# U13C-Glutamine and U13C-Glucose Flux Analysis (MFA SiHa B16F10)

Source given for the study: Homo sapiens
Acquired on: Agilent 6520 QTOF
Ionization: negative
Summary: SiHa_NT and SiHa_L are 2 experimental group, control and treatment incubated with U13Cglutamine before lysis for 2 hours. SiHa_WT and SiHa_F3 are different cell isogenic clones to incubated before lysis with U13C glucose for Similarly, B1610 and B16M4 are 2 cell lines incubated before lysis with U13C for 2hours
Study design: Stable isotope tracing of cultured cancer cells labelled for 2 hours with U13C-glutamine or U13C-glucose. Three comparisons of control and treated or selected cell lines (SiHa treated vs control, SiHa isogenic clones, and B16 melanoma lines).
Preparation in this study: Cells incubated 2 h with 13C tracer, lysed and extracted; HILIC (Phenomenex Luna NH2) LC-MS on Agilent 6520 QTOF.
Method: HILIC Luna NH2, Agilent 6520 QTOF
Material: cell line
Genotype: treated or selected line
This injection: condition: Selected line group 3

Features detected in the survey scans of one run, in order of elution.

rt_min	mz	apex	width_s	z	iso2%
9.77	311.910	1.2e3	22	-	-
9.79	329.093	3.0e3	31	-	-
9.79	388.129	2.9e3	70	-	-
9.79	328.150	2.4e3	25	-	-
9.79	306.073	1.7e3	23	-	-
9.79	262.057	1.3e3	50	-	-
9.79	275.050	1.3e3	9	-	-
9.79	120.038	1.2e3	8	-	-
9.79	271.155	1.2e3	17	-	-
9.79	519.109	1.1e3	15	-	-
9.79	364.121	1.1e3	27	-	-
9.80	808.564	3.3e3	69	-	-
9.80	782.564	2.6e3	78	-	-
9.80	259.919	2.3e3	7	-	-
9.80	198.953	2.1e3	22	-	-
9.80	314.904	1.8e3	26	-	-
9.80	317.093	1.6e3	38	-	-
9.80	444.140	1.6e3	12	-	-
9.80	315.115	1.3e3	17	-	-
9.80	303.073	1.2e3	13	-	-
9.80	339.042	1.2e3	8	-	-
9.80	214.051	1.1e3	6	-	-
9.80	180.065	1.1e3	7	-	-
9.82	232.923	2.0e3	22	-	-
9.82	222.106	1.6e3	11	-	-
9.82	276.933	1.5e3	8	-	-
9.84	258.146	1.8e3	31	-	-
9.84	276.050	1.7e3	13	-	-
9.84	392.958	1.4e3	14	-	-
9.84	415.172	1.4e3	20	-	-
9.84	374.137	1.2e3	17	-	-
9.84	804.582	1.1e3	23	-	-
9.85	217.067	2.5e3	40	-	-
9.85	809.567	1.9e3	67	-	-
9.85	395.970	1.7e3	11	-	-
9.85	269.978	1.7e3	22	-	-
9.85	730.542	1.6e3	65	-	-
9.85	343.087	1.2e3	10	-	-
9.85	394.970	1.2e3	12	-	-
9.85	290.073	1.1e3	8	-	-
9.87	217.115	3.6e3	31	-	-
9.87	958.971	2.1e3	29	-	-
9.87	702.534	1.3e3	25	-	-
9.87	333.094	1.1e3	5	-	-
9.87	277.071	1.0e3	6	-	-
9.89	390.121	1.5e3	7	-	-
9.89	173.092	1.5e3	21	-	-
9.89	286.930	1.4e3	12	-	-
9.89	444.133	1.2e3	8	-	-
9.89	176.039	1.1e3	9	-	-
9.90	312.091	3.7e3	15	-	-
9.90	283.090	3.0e3	14	-	-
9.90	272.985	2.3e3	23	-	-
9.90	225.081	1.9e3	7	-	-
9.90	192.997	1.7e3	18	-	-
9.90	311.091	1.7e3	12	-	-
9.90	226.968	1.1e3	9	-	-
9.92	286.102	3.6e3	14	-	-
9.92	309.082	3.2e3	18	1	-
9.92	148.990	3.0e3	14	-	-
9.92	299.049	2.7e3	11	-	-
9.92	422.103	1.8e3	9	-	-
9.92	196.009	1.7e3	24	-	-
9.92	289.950	1.5e3	9	-	-
9.92	405.973	1.4e3	8	-	-
9.92	317.098	1.3e3	10	-	-
9.92	244.129	1.2e3	16	-	-
9.92	326.104	1.1e3	14	-	-
9.94	117.034	3.1e3	15	-	-
9.94	220.075	2.1e3	17	-	-
9.95	182.053	2.8e3	14	-	-
9.95	294.080	2.8e3	9	-	-
9.95	114.024	1.9e3	14	-	-
9.95	288.073	1.7e3	16	-	-
9.95	1013.038	1.7e3	14	-	-
9.95	340.099	1.6e3	12	-	-
9.95	280.078	1.4e3	9	-	-
9.95	524.295	1.3e3	22	-	-
9.95	238.066	1.3e3	17	-	-
9.97	135.045	2.5e3	16	-	-
9.97	203.097	1.8e3	14	-	-
9.97	302.999	1.7e3	17	-	-
9.97	281.078	1.7e3	16	-	-
9.97	195.051	1.6e3	8	-	-
9.97	304.001	1.5e3	13	-	-
9.97	806.584	1.4e3	73	-	-
9.97	340.094	1.3e3	8	-	-
9.97	323.090	1.3e3	5	-	-
9.99	236.059	3.5e3	14	-	-
9.99	337.084	1.8e3	12	-	-
9.99	163.040	1.4e3	11	-	-
9.99	391.125	1.0e3	8	-	-
10.00	130.052	2.4e3	18	-	-
10.00	334.060	2.1e3	23	-	-
10.00	422.099	1.9e3	8	-	-
10.04	288.985	3.7e3	15	-	-
10.04	408.079	2.0e3	14	-	-
10.04	405.069	1.8e3	19	1	-
10.04	419.090	1.7e3	15	-	-
10.04	291.098	1.4e3	8	-	-
10.04	130.082	1.3e3	25	-	-
10.05	116.034	2.1e3	20	-	-
10.05	290.996	1.8e3	13	-	-
10.05	1010.026	1.7e3	15	-	-
10.05	149.055	1.5e3	17	-	-
10.05	120.038	1.3e3	70	-	-
10.05	287.989	1.2e3	6	-	-
10.05	274.986	1.0e3	17	-	-
10.07	423.103	1.8e3	8	-	-
10.07	421.103	1.6e3	17	-	-
10.07	331.111	1.3e3	7	-	-
10.07	199.036	1.1e3	10	-	-
10.09	803.563	2.5e3	53	-	-
10.09	289.057	1.3e3	11	-	-
10.09	161.996	1.2e3	13	-	-
10.10	316.118	2.1e3	14	-	-
10.10	272.003	1.7e3	8	-	-
10.10	92.034	1.5e3	20	-	-
10.10	174.027	1.0e3	12	-	-
10.12	522.282	2.5e3	21	1	-
10.12	319.130	1.8e3	14	-	-
10.12	329.095	1.2e3	15	-	-
10.13	261.059	1.6e3	10	-	-
10.13	129.019	1.4e3	12	-	-
10.13	820.577	1.1e3	56	-	-
10.15	304.066	2.2e3	23	-	-
10.15	255.086	1.7e3	18	-	-
10.15	144.031	1.6e3	24	-	-
10.17	242.079	1.6e3	35	-	-
10.19	452.176	3.2e3	20	1	-
10.19	400.054	2.6e3	18	-	-
10.19	273.991	2.0e3	5	-	-
10.19	276.060	1.9e3	16	-	-
10.19	161.993	1.0e3	10	-	-
10.20	216.085	3.7e3	16	-	-
10.22	226.088	2.4e3	17	-	-
10.22	558.361	1.0e3	16	-	-
10.22	147.082	1.0e3	18	-	-
10.23	445.198	2.3e3	13	-	-
10.25	88.041	3.0e3	22	-	-
10.27	356.104	1.6e3	12	-	-
10.30	804.604	2.5e3	56	1	-
10.32	296.078	1.6e3	20	-	-
10.33	134.047	3.4e3	39	-	-
10.33	844.606	1.0e3	61	-	-
10.33	833.611	1.0e3	52	-	-
10.35	193.054	2.8e3	55	-	-
10.35	289.066	1.2e3	16	-	-
10.37	272.009	1.7e3	33	-	-
10.37	130.045	1.3e3	23	-	-
10.37	211.071	1.1e3	35	-	-
10.37	347.141	1.0e3	10	-	-
10.38	326.034	1.9e3	6	-	-
10.38	258.920	1.8e3	38	-	-
10.38	304.062	1.6e3	30	-	-
10.38	164.037	1.2e3	19	-	-
10.40	137.035	2.1e3	32	-	-
10.40	326.029	1.8e3	7	-	-
10.40	880.021	1.3e3	108	-	-
10.42	274.050	1.6e3	18	-	-
10.42	329.093	1.2e3	44	-	-
10.42	305.080	1.1e3	9	-	-
10.43	331.110	2.2e3	23	-	-
10.43	832.608	1.8e3	55	-	-
10.43	225.058	1.5e3	7	-	-
10.43	347.090	1.4e3	17	-	-
10.43	389.122	1.4e3	31	-	-
10.43	144.064	1.0e3	15	-	-
10.45	356.104	1.9e3	34	-	-
10.45	217.079	1.8e3	17	-	-
10.47	345.092	2.0e3	53	-	-
10.48	296.074	1.4e3	7	-	-
10.48	192.069	1.1e3	15	-	-
10.50	391.104	1.6e3	33	-	-
10.50	261.057	1.3e3	13	-	-
10.50	288.068	1.2e3	47	-	-
10.50	171.137	1.1e3	60	-	-
10.52	122.072	1.0e3	13	-	-
10.53	285.099	2.8e3	51	1	-
10.55	140.013	2.1e3	30	-	-
10.55	274.049	1.7e3	13	-	-
10.57	284.267	1.0e3	52	-	-
10.58	192.023	1.5e3	22	-	-
10.58	806.596	1.3e3	27	-	-
10.58	790.567	1.2e3	28	-	-
10.60	819.595	1.2e3	56	-	-
10.62	391.288	3.0e3	141	-	-
10.62	173.055	1.9e3	13	-	-
10.62	98.025	1.7e3	23	-	-
10.63	149.055	1.5e3	23	-	-
10.65	195.043	3.7e3	25	-	-
10.65	104.036	1.2e3	17	-	-
10.67	116.070	2.8e3	63	-	-
10.67	192.066	1.4e3	22	-	-
10.68	72.046	1.4e3	20	-	-
10.70	236.053	1.9e3	9	-	-
10.70	174.060	1.7e3	33	-	-
10.72	208.070	1.8e3	71	-	-
10.72	320.011	1.6e3	22	-	-
10.72	219.101	1.2e3	12	-	-
